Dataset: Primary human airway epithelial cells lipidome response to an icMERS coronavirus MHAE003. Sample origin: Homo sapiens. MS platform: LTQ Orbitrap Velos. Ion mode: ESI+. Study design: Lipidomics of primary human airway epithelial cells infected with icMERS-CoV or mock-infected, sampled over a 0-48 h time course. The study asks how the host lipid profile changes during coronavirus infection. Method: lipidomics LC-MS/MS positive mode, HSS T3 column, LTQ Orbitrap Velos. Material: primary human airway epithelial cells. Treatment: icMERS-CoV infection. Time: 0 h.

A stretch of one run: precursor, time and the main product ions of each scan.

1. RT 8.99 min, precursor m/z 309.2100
peaks <- data.frame(mz = c(123.1434, 179.2307, 195.2516, 225.2827, 251.3031, 263.2816, 272.0436, 273.3004, 281.2244, 300.0601),
  y = c(3, 2, 100, 3, 9, 4, 7, 5, 5, 3))

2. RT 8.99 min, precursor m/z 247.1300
peaks <- data.frame(mz = c(149.0596, 173.0959, 175.1116, 177.0909, 201.1272, 203.1428, 219.1378, 229.1222, 229.1586, 247.1328),
  y = c(20, 29, 9, 21, 100, 10, 30, 23, 11, 52))

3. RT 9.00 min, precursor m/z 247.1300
peaks <- data.frame(mz = c(173.1688, 177.1595, 189.1536, 191.1382, 201.1593, 201.7833, 203.2311, 205.1520, 219.2244, 229.1981),
  y = c(8, 15, 8, 9, 100, 13, 17, 16, 60, 68))

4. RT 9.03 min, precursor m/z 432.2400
peaks <- data.frame(mz = c(123.1628, 321.2214, 330.3937, 369.2939, 372.4305, 374.4376, 387.3889, 414.4143, 415.4114, 416.3778),
  y = c(5, 4, 6, 19, 8, 27, 21, 62, 100, 4))

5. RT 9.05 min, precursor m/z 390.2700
peaks <- data.frame(mz = c(288.2835, 293.3404, 306.2783, 307.3112, 316.3371, 327.3237, 345.3294, 371.4197, 372.3931, 373.3600),
  y = c(10, 11, 82, 34, 14, 11, 13, 24, 100, 18))

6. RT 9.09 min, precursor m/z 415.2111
peaks <- data.frame(mz = c(119.1357, 120.1375, 127.0803, 133.0706, 277.3386, 295.3058, 296.2946, 353.4185, 397.4597, 398.4490),
  y = c(100, 31, 7, 6, 4, 15, 11, 6, 6, 9))

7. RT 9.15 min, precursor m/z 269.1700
peaks <- data.frame(mz = c(109.1011, 135.0802, 137.0958, 139.0752, 191.1429, 193.1584, 195.1377, 237.1481, 251.1999, 269.1721),
  y = c(8, 6, 6, 4, 5, 10, 100, 10, 10, 34))

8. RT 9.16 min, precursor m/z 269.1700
peaks <- data.frame(mz = c(123.0872, 135.1267, 153.1215, 193.2145, 195.1949, 213.1295, 223.1928, 233.2353, 237.1840, 251.2479),
  y = c(9, 9, 7, 11, 100, 6, 9, 14, 49, 89))

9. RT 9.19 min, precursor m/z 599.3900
peaks <- data.frame(mz = c(138.1473, 210.2552, 216.1931, 298.3176, 302.2837, 385.3770, 416.3301, 467.4887, 567.3725, 581.5159),
  y = c(23, 65, 61, 94, 28, 73, 53, 100, 10, 17))

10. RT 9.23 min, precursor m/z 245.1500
peaks <- data.frame(mz = c(123.1073, 149.1695, 173.1859, 175.2190, 187.1701, 189.2169, 201.2010, 203.2421, 217.2570, 227.2661),
  y = c(29, 36, 23, 44, 40, 46, 25, 76, 81, 100))

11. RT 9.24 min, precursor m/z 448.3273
peaks <- data.frame(mz = c(346.2657, 374.4307, 375.3780, 385.3174, 390.3694, 403.3982, 416.3944, 430.4430, 431.3813, 432.2031),
  y = c(11, 29, 49, 30, 57, 47, 11, 100, 18, 13))

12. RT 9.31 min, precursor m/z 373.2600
peaks <- data.frame(mz = c(211.1275, 229.2623, 255.2820, 290.2473, 310.3085, 317.3726, 337.4105, 355.4252, 356.3277, 357.3470),
  y = c(8, 9, 9, 9, 8, 17, 8, 66, 100, 9))

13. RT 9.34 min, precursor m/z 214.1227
peaks <- data.frame(mz = c(114.1362, 153.1971, 158.1210, 169.2209, 170.1654, 177.2264, 192.1723, 196.2424, 197.1943, 198.1337),
  y = c(17, 61, 34, 4, 4, 8, 10, 100, 31, 7))

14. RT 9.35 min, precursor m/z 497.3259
peaks <- data.frame(mz = c(97.0643, 140.1434, 213.1453, 214.1208, 365.2699, 384.2698, 385.2699, 410.2202, 432.2757, 440.2096),
  y = c(4, 8, 4, 4, 4, 19, 4, 100, 4, 5))

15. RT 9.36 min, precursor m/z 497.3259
peaks <- data.frame(mz = c(384.3835, 410.3875, 437.4471, 439.4523, 452.4867, 461.4079, 465.4881, 478.5376, 479.4664, 480.4247),
  y = c(28, 100, 23, 23, 14, 7, 14, 20, 49, 21))

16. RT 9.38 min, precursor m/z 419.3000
peaks <- data.frame(mz = c(165.1496, 169.2091, 335.3438, 359.3854, 360.3828, 363.3697, 374.4130, 375.3387, 401.4334, 402.3759),
  y = c(20, 11, 12, 3, 5, 4, 100, 4, 19, 4))

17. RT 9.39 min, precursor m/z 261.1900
peaks <- data.frame(mz = c(139.1109, 149.0736, 185.2254, 198.2109, 201.1902, 203.2366, 205.1703, 215.2106, 233.2141, 243.2735),
  y = c(17, 24, 14, 14, 13, 81, 17, 22, 13, 100))

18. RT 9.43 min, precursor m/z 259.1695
peaks <- data.frame(mz = c(93.0978, 149.1206, 165.1591, 201.2108, 203.1999, 215.2385, 217.2193, 217.8940, 231.2594, 241.2759),
  y = c(12, 32, 14, 27, 34, 100, 96, 10, 23, 74))

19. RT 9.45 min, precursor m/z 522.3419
peaks <- data.frame(mz = c(209.1908, 410.4613, 434.5199, 435.4586, 459.3357, 464.4431, 476.6981, 477.4872, 504.5084, 505.4373),
  y = c(50, 20, 12, 10, 14, 19, 9, 100, 49, 24))

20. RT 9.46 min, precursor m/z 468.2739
peaks <- data.frame(mz = c(405.4435, 407.4294, 408.3832, 409.3905, 410.3876, 422.4017, 423.3860, 449.4293, 450.4270, 451.4259),
  y = c(23, 16, 21, 13, 45, 24, 43, 40, 100, 33))

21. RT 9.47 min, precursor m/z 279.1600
peaks <- data.frame(mz = c(149.1593, 195.2367, 205.1580, 219.2198, 221.2145, 223.2400, 233.2716, 260.2832, 261.2886, 261.9431),
  y = c(8, 6, 25, 15, 11, 10, 19, 5, 100, 11))

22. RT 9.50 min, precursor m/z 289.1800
peaks <- data.frame(mz = c(135.0803, 137.0961, 149.0596, 167.1068, 187.1116, 229.1584, 243.1740, 271.1327, 271.1693, 289.1765),
  y = c(7, 5, 45, 5, 6, 8, 9, 12, 12, 100))

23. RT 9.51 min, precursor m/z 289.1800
peaks <- data.frame(mz = c(149.0771, 151.1674, 167.1422, 229.2098, 233.2057, 243.2400, 245.2204, 247.2535, 261.2857, 271.2932),
  y = c(15, 6, 7, 13, 10, 10, 5, 8, 15, 100))

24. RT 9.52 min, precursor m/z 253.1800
peaks <- data.frame(mz = c(138.1457, 180.2332, 195.2129, 196.2389, 197.2028, 207.2402, 211.1100, 221.2316, 235.2456, 236.2383),
  y = c(12, 20, 12, 22, 16, 10, 8, 16, 100, 13))

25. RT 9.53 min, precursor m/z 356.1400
peaks <- data.frame(mz = c(296.2780, 299.2810, 300.3282, 310.3570, 311.2789, 320.2730, 321.3888, 337.3655, 338.3132, 339.3188),
  y = c(17, 59, 28, 14, 62, 61, 31, 25, 100, 41))

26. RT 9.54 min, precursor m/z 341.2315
peaks <- data.frame(mz = c(132.1017, 149.0594, 191.1064, 210.1849, 265.2268, 266.2110, 269.2224, 273.1248, 283.2374, 309.2533),
  y = c(24, 12, 13, 94, 13, 22, 9, 33, 100, 34))

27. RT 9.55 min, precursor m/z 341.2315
peaks <- data.frame(mz = c(132.1117, 191.2096, 225.1705, 240.2434, 267.3316, 268.3382, 273.3054, 281.3354, 295.3285, 323.3689),
  y = c(50, 21, 11, 12, 16, 35, 43, 18, 13, 100))

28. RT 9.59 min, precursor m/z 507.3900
peaks <- data.frame(mz = c(140.1069, 241.1404, 292.2017, 353.2656, 395.2634, 435.3436, 507.3885),
  y = c(2, 10, 1, 11, 62, 1, 100))

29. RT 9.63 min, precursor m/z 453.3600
peaks <- data.frame(mz = c(138.1274, 140.1067, 156.1381, 199.1437, 210.1850, 217.1545, 227.2115, 393.2742, 408.2968),
  y = c(7, 8, 3, 3, 5, 9, 4, 100, 12))

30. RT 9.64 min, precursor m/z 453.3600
peaks <- data.frame(mz = c(393.4414, 395.4861, 406.4810, 408.4065, 409.0988, 435.3773),
  y = c(15, 7, 3, 100, 9, 11))

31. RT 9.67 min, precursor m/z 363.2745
peaks <- data.frame(mz = c(140.1701, 149.0980, 247.1969, 305.3497, 317.3819, 327.3226, 331.4047, 345.4185, 346.3585, 348.4208),
  y = c(7, 11, 19, 19, 9, 15, 12, 100, 24, 40))

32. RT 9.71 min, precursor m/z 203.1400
peaks <- data.frame(mz = c(133.1651, 143.0741, 144.0084, 157.1960, 161.1322, 162.0423, 169.1498, 175.1699, 185.2172, 186.0794),
  y = c(40, 40, 4, 3, 72, 9, 2, 55, 100, 7))

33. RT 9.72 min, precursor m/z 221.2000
peaks <- data.frame(mz = c(109.1214, 123.1232, 137.1084, 151.1667, 164.1782, 165.1626, 175.1427, 177.2261, 179.2034, 203.2507),
  y = c(4, 3, 8, 6, 3, 24, 16, 3, 9, 100))

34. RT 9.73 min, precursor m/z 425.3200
peaks <- data.frame(mz = c(365.2740, 367.3479, 369.4256, 378.4337, 379.4201, 380.3465, 393.3655, 407.3302, 408.4345, 410.4114),
  y = c(31, 15, 17, 10, 9, 15, 19, 100, 18, 10))

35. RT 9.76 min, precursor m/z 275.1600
peaks <- data.frame(mz = c(125.0959, 135.0802, 149.0595, 153.0908, 163.1113, 215.1426, 219.1007, 229.1583, 257.1531, 275.1577),
  y = c(26, 16, 45, 88, 12, 11, 15, 16, 30, 100))

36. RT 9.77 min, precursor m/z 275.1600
peaks <- data.frame(mz = c(135.0692, 149.1108, 153.1290, 215.2487, 217.1927, 219.1572, 229.1879, 233.1381, 247.2343, 257.2231),
  y = c(10, 13, 100, 9, 9, 17, 20, 10, 12, 59))

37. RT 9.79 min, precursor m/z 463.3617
peaks <- data.frame(mz = c(376.4486, 390.4618, 403.3693, 404.3161, 405.4411, 407.2708, 417.4357, 418.4707, 445.4985, 446.3304),
  y = c(77, 63, 20, 10, 38, 30, 13, 29, 91, 100))

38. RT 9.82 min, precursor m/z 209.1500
peaks <- data.frame(mz = c(123.1490, 139.1030, 149.1252, 153.1722, 163.1962, 165.2002, 167.2040, 181.2284, 191.1808, 191.9409),
  y = c(38, 17, 17, 100, 30, 46, 32, 22, 88, 10))

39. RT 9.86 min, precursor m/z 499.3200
peaks <- data.frame(mz = c(411.4631, 412.3853, 423.2858, 439.4171, 441.5252, 453.5275, 454.4390, 467.4258, 481.5132, 482.4538),
  y = c(15, 100, 10, 12, 22, 12, 24, 17, 47, 11))

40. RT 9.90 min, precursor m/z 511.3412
peaks <- data.frame(mz = c(399.3444, 410.3062, 411.3362, 412.3579, 435.4662, 451.3976, 453.4539, 466.3961, 493.4597, 494.4972),
  y = c(14, 49, 10, 100, 9, 16, 41, 18, 34, 10))

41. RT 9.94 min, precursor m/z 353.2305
peaks <- data.frame(mz = c(149.1478, 187.1775, 251.2195, 252.0186, 269.2228, 269.8236, 271.2552, 289.3110, 321.3577, 335.3995),
  y = c(4, 3, 16, 3, 100, 12, 7, 5, 40, 33))

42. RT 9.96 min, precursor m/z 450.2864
peaks <- data.frame(mz = c(377.4113, 390.3615, 392.4033, 404.4208, 405.4232, 431.8260, 433.4319, 434.3485),
  y = c(6, 2, 2, 6, 33, 4, 100, 2))

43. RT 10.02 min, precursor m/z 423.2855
peaks <- data.frame(mz = c(96.1309, 169.1683, 321.3964, 350.3573, 351.2559, 363.3568, 378.4091, 391.4370, 405.4496, 406.4141),
  y = c(45, 23, 4, 100, 4, 4, 24, 4, 26, 3))

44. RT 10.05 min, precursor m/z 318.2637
peaks <- data.frame(mz = c(149.0221, 230.2646, 258.2813, 260.3003, 262.2957, 272.2545, 276.3303, 286.2845, 300.3212, 301.3042),
  y = c(9, 8, 15, 9, 18, 13, 9, 12, 100, 34))

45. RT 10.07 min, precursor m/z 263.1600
peaks <- data.frame(mz = c(135.0802, 141.0908, 149.0595, 163.1117, 189.1271, 207.1013, 217.1220, 244.1415, 245.1550, 263.1639),
  y = c(8, 94, 17, 8, 35, 8, 62, 6, 15, 100))

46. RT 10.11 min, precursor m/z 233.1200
peaks <- data.frame(mz = c(111.0441, 121.0282, 135.0803, 149.0596, 177.0909, 187.1115, 205.0855, 205.1221, 215.1429, 233.1172),
  y = c(6, 3, 4, 100, 2, 4, 3, 15, 5, 75))

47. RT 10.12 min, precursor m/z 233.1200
peaks <- data.frame(mz = c(111.1387, 121.0754, 149.0433, 163.1974, 175.1478, 177.1869, 187.1243, 205.1950, 215.1771, 216.0687),
  y = c(9, 3, 100, 18, 10, 19, 9, 34, 57, 4))

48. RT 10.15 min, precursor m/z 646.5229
peaks <- data.frame(mz = c(140.1432, 141.1465, 380.2765, 395.2628, 421.2780, 492.4023, 507.3875, 533.4042, 534.3995, 646.5252),
  y = c(18, 1, 2, 4, 1, 4, 7, 1, 50, 100))

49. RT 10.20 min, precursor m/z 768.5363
peaks <- data.frame(mz = c(302.3056, 385.4018, 467.5000, 468.4712, 485.5815, 585.5931, 707.7769, 750.7689, 751.7363),
  y = c(6, 46, 100, 2, 4, 62, 3, 6, 2))

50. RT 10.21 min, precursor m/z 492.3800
peaks <- data.frame(mz = c(98.0964, 102.1277, 140.1067, 140.1429, 226.1295, 252.1447, 308.2083, 338.2545, 380.2522, 492.3769),
  y = c(3, 3, 26, 4, 26, 2, 2, 19, 100, 57))

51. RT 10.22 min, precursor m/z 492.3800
peaks <- data.frame(mz = c(377.4377, 380.4473, 447.4443, 474.5352, 475.4402),
  y = c(2, 100, 5, 12, 5))

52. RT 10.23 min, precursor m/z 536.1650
peaks <- data.frame(mz = c(149.0448, 167.0553, 221.0843, 281.0509, 299.0615, 344.9759, 359.0283, 415.0360, 423.2559, 424.2285),
  y = c(48, 17, 10, 55, 100, 21, 16, 46, 14, 12))

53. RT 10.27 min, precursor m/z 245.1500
peaks <- data.frame(mz = c(149.0743, 161.1905, 167.1823, 173.1776, 175.2213, 187.2163, 189.2126, 201.2552, 203.1823, 227.2614),
  y = c(28, 17, 18, 21, 34, 39, 43, 20, 65, 100))

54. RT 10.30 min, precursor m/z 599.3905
peaks <- data.frame(mz = c(184.2231, 196.2260, 216.1793, 298.3462, 376.4214, 385.3843, 467.4689, 499.4827, 554.4842, 581.5331),
  y = c(36, 22, 24, 100, 15, 24, 21, 37, 68, 27))

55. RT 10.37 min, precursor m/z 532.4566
peaks <- data.frame(mz = c(140.1400, 281.2781, 377.3715, 378.4541, 393.4238, 419.4631, 420.4630, 460.5624, 514.4689, 515.4813),
  y = c(5, 14, 3, 9, 59, 10, 100, 3, 6, 3))

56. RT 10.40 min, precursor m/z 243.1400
peaks <- data.frame(mz = c(183.2206, 185.1604, 187.2291, 201.1804, 211.2083, 215.1978, 216.1279, 224.2522, 225.2214, 226.2129),
  y = c(8, 4, 14, 14, 4, 100, 5, 3, 37, 8))

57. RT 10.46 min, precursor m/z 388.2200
peaks <- data.frame(mz = c(304.1654, 331.1301, 332.1335, 370.2413),
  y = c(100, 12, 34, 2))

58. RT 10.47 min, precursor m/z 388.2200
peaks <- data.frame(mz = c(304.2985, 305.2008, 331.3484, 332.3364, 343.3955, 369.4077, 370.4224, 371.4029),
  y = c(100, 5, 46, 46, 3, 5, 9, 6))

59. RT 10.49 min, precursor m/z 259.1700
peaks <- data.frame(mz = c(135.1813, 137.1310, 149.1393, 151.1941, 163.1713, 212.2504, 213.1826, 231.2907, 241.2170, 242.0380),
  y = c(21, 30, 27, 9, 14, 12, 8, 63, 100, 16))

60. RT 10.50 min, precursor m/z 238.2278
peaks <- data.frame(mz = c(136.0672, 138.1811, 139.1422, 139.9441, 141.1687, 142.1455, 166.8425, 177.2087, 196.1656, 196.9236),
  y = c(3, 79, 100, 12, 12, 3, 31, 4, 31, 4))
